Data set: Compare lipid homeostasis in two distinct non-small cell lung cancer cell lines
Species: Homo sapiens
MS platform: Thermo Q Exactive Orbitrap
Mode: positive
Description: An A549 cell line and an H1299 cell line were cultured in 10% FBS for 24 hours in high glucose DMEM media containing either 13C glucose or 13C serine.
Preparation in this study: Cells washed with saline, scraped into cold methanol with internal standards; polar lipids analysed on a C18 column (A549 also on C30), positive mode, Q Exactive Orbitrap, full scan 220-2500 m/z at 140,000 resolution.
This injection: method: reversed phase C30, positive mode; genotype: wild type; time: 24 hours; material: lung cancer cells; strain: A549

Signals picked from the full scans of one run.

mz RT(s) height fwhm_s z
539.3121 1917 2.2e5 37 -
773.7315 1918 2.5e5 19 -
283.2823 1918 2.3e5 31 -
773.6913 1918 2.3e5 93 -
498.3636 1918 2.1e5 25 -
812.7060 1918 1.8e5 13 -
283.1748 1918 1.8e5 57 -
813.7166 1919 3.0e5 24 -
720.6097 1919 2.9e5 19 -
635.4890 1919 2.6e5 31 -
786.7436 1919 2.6e5 14 -
674.5054 1919 2.4e5 15 -
651.6670 1919 2.2e5 73 -
736.5426 1919 1.9e5 14 -
738.7438 1920 3.5e5 14 -
755.7427 1920 2.6e5 47 -
1009.9685 1920 1.8e5 8 -
367.3762 1921 3.5e5 10 -
424.2116 1922 2.0e5 72 -
251.0621 1922 2.0e5 36 -
770.7163 1923 2.1e5 17 -
777.7196 1924 3.0e5 32 -
327.0778 1924 2.5e5 6 -
790.5882 1924 1.8e5 8 -
615.4876 1925 2.1e5 14 -
433.3301 1925 1.9e5 8 -
1247.1667 1925 1.8e5 7 -
385.3293 1926 6.5e5 538 -
392.2874 1927 4.4e5 293 -
776.6852 1927 2.2e5 72 -
260.1571 1927 2.0e5 10 -
1027.9601 1927 1.9e5 8 -
817.7209 1927 1.8e5 18 -
996.9131 1928 2.8e5 72 -
1021.8315 1928 2.8e5 69 -
622.6322 1928 3.5e5 16 -
554.3481 1928 2.2e5 9 -
548.9286 1928 2.2e5 38 -
694.4962 1929 2.6e5 25 -
847.6545 1929 2.6e5 66 -
421.2987 1929 2.3e5 88 -
525.4698 1930 2.4e5 8 -
609.5934 1930 2.3e5 13 -
720.6094 1930 2.0e5 4 -
732.5468 1930 2.0e5 9 -
414.2692 1930 1.9e5 11 -
408.3104 1930 1.9e5 13 -
519.4052 1931 2.5e5 13 -
239.1487 1931 2.4e5 109 -
773.7312 1931 2.3e5 23 -
802.7036 1931 2.0e5 10 -
430.3888 1931 2.0e5 25 -
404.2441 1932 2.5e5 6 -
789.6119 1932 2.4e5 9 -
723.5321 1932 2.3e5 8 -
897.6544 1932 2.2e5 31 -
281.2473 1932 2.2e5 16 -
786.7088 1932 1.9e5 32 -
763.7038 1933 2.3e5 10 -
851.6206 1933 2.3e5 16 -
764.6775 1933 2.1e5 10 -
651.6672 1934 2.8e5 10 -
798.6909 1934 2.4e5 12 -
859.6848 1935 1.9e5 19 -
710.5173 1936 2.4e5 25 -
720.5111 1936 1.8e5 16 -
815.7797 1939 2.2e5 4 -
695.6947 1939 2.0e5 14 -
297.0822 1939 1.9e5 6 -
719.6753 1939 2.1e5 43 -
674.5064 1940 2.0e5 18 -
404.2353 1941 4.4e5 81 -
498.4709 1941 4.3e5 125 -
490.3845 1942 2.5e5 49 -
275.1639 1942 2.5e5 14 -
492.4045 1942 2.4e5 11 -
673.5295 1942 2.2e5 46 -
577.9490 1942 2.2e5 18 -
331.2165 1942 2.1e5 14 -
736.5427 1942 2.0e5 6 -
970.8897 1943 4.8e5 36 -
330.1625 1943 2.1e5 68 -
772.6932 1944 2.2e5 14 -
565.5377 1944 1.9e5 13 -
732.5462 1944 1.9e5 14 -
1044.9559 1945 4.4e5 14 -
1007.8630 1945 2.7e5 20 -
763.7036 1945 2.3e5 25 -
386.1960 1945 2.7e5 36 -
548.9283 1946 2.9e5 28 -
716.6913 1946 2.6e5 26 -
830.7708 1946 2.4e5 36 -
232.0966 1946 2.0e5 11 -
1027.9121 1947 5.2e5 54 -
297.0823 1947 1.9e5 8 -
1312.1927 1948 2.1e5 38 -
941.8551 1949 2.9e5 53 -
674.5913 1949 2.5e5 69 -
1057.9682 1949 2.5e5 46 -
606.9699 1949 2.1e5 38 -
